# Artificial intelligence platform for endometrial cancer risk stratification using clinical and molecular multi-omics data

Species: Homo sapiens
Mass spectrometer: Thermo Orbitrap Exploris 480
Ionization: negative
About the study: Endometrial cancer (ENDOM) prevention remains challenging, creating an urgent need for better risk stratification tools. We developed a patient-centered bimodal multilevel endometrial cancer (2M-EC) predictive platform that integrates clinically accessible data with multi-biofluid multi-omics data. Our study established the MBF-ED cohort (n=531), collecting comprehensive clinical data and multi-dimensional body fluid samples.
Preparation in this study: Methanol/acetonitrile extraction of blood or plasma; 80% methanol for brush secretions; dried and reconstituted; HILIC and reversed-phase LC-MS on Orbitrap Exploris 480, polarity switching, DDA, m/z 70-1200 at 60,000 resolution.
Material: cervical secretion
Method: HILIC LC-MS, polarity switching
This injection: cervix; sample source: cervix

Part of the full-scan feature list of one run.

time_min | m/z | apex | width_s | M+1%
0.07 | 80.917 | 1.6e6 | 3 | -
0.12 | 75.009 | 1.0e6 | 3 | -
0.14 | 132.923 | 7.0e5 | 7 | -
0.14 | 101.934 | 5.2e5 | 10 | -
0.14 | 359.990 | 1.5e5 | 6 | -
0.15 | 112.015 | 1.1e6 | 7 | -
0.15 | 116.934 | 2.0e5 | 4 | -
0.17 | 101.061 | 8.5e5 | 3 | -
0.17 | 87.009 | 7.5e5 | 4 | -
0.18 | 130.944 | 1.3e6 | 14 | -
0.19 | 75.009 | 1.1e6 | 8 | -
0.20 | 121.029 | 7.7e5 | 3 | -
0.21 | 102.020 | 6.8e5 | 7 | -
0.24 | 118.927 | 6.8e5 | 7 | -
0.24 | 116.931 | 3.8e5 | 5 | -
0.25 | 87.009 | 6.2e5 | 5 | -
0.26 | 112.015 | 1.0e6 | 3 | -
0.26 | 134.047 | 7.2e5 | 12 | -
0.28 | 87.009 | 7.2e5 | 5 | -
0.30 | 116.934 | 2.0e5 | 8 | -
0.30 | 255.250 | 1.3e5 | 5 | -
0.31 | 80.917 | 1.7e6 | 13 | -
0.31 | 75.009 | 1.1e6 | 5 | -
0.31 | 118.927 | 7.7e5 | 5 | -
0.33 | 102.020 | 7.0e5 | 7 | -
0.33 | 112.988 | 2.6e5 | 3 | -
0.34 | 132.923 | 8.0e5 | 11 | -
0.35 | 155.036 | 2.1e6 | 3 | -
0.35 | 118.005 | 1.9e6 | 3 | -
0.35 | 165.021 | 1.5e6 | 3 | -
0.35 | 169.016 | 9.2e5 | 3 | -
0.36 | 144.020 | 2.0e6 | 3 | -
0.45 | 168.952 | 2.1e6 | 3 | -
0.47 | 126.953 | 1.9e6 | 5 | -
0.47 | 257.049 | 1.6e6 | 3 | -
0.49 | 333.247 | 2.0e6 | 5 | -
0.49 | 977.804 | 1.8e6 | 3 | -
0.49 | 295.122 | 1.2e6 | 3 | -
0.50 | 355.286 | 1.8e6 | 3 | -
0.50 | 1003.819 | 1.4e6 | 3 | -
0.50 | 343.995 | 1.2e6 | 5 | -
0.50 | 230.014 | 1.0e6 | 3 | -
0.51 | 351.185 | 1.9e6 | 3 | -
0.51 | 665.355 | 1.8e6 | 5 | -
0.51 | 333.210 | 1.8e6 | 3 | -
0.51 | 146.908 | 1.8e6 | 3 | -
0.51 | 73.030 | 1.6e6 | 3 | -
0.51 | 232.011 | 1.5e6 | 4 | -
0.51 | 687.336 | 1.5e6 | 3 | -
0.51 | 221.801 | 1.4e6 | 3 | -
0.51 | 975.789 | 1.4e6 | 5 | -
0.51 | 80.917 | 1.1e6 | 4 | -
0.51 | 227.921 | 1.1e6 | 3 | -
0.51 | 217.836 | 1.1e6 | 5 | -
0.51 | 295.175 | 1.0e6 | 3 | -
0.52 | 218.130 | 2.1e6 | 2 | -
0.52 | 303.766 | 1.8e6 | 3 | -
0.52 | 263.906 | 1.8e6 | 3 | -
0.52 | 203.916 | 1.8e6 | 3 | -
0.52 | 197.963 | 1.7e6 | 3 | -
0.52 | 78.919 | 1.6e6 | 3 | -
0.52 | 227.997 | 1.3e6 | 3 | -
0.52 | 741.526 | 1.2e6 | 3 | -
0.53 | 221.875 | 2.2e6 | 2 | -
0.53 | 112.971 | 1.8e6 | 9 | -
0.53 | 342.006 | 1.8e6 | 3 | -
0.53 | 185.890 | 1.7e6 | 3 | -
0.53 | 376.177 | 1.3e6 | 3 | -
0.53 | 221.985 | 1.1e6 | 2 | -
0.53 | 446.331 | 1.1e6 | 3 | -
0.54 | 410.162 | 2.2e6 | 4 | 20
0.54 | 115.921 | 2.1e6 | 19 | -
0.54 | 195.953 | 1.6e6 | 3 | -
0.54 | 162.914 | 1.0e6 | 3 | -
0.54 | 426.136 | 7.1e5 | 4 | -
0.54 | 159.919 | 4.9e5 | 3 | -
0.55 | 162.940 | 1.7e6 | 5 | -
0.55 | 234.117 | 1.2e6 | 2 | -
0.55 | 116.025 | 6.6e5 | 3 | -
0.55 | 418.300 | 6.2e5 | 3 | -
0.55 | 249.008 | 5.6e5 | 3 | -
0.55 | 101.024 | 4.4e5 | 5 | -
0.55 | 655.490 | 3.9e5 | 3 | -
0.55 | 204.954 | 3.3e5 | 5 | -
0.56 | 388.253 | 2.1e6 | 2 | -
0.56 | 158.959 | 1.1e6 | 4 | -
0.56 | 128.942 | 1.0e6 | 3 | -
0.56 | 307.028 | 9.2e5 | 3 | -
0.56 | 134.036 | 8.1e5 | 3 | -
0.56 | 369.211 | 4.8e5 | 3 | -
0.56 | 319.111 | 4.5e5 | 4 | -
0.56 | 283.228 | 3.2e5 | 3 | -
0.56 | 135.895 | 3.1e5 | 3 | -
0.56 | 285.117 | 2.7e5 | 3 | -
0.57 | 361.239 | 2.2e6 | 3 | -
0.57 | 294.244 | 1.7e6 | 5 | 21
0.57 | 386.237 | 1.2e6 | 2 | -
0.57 | 170.028 | 1.0e6 | 4 | -
0.57 | 225.008 | 6.6e5 | 4 | -
0.57 | 145.052 | 4.5e5 | 5 | -
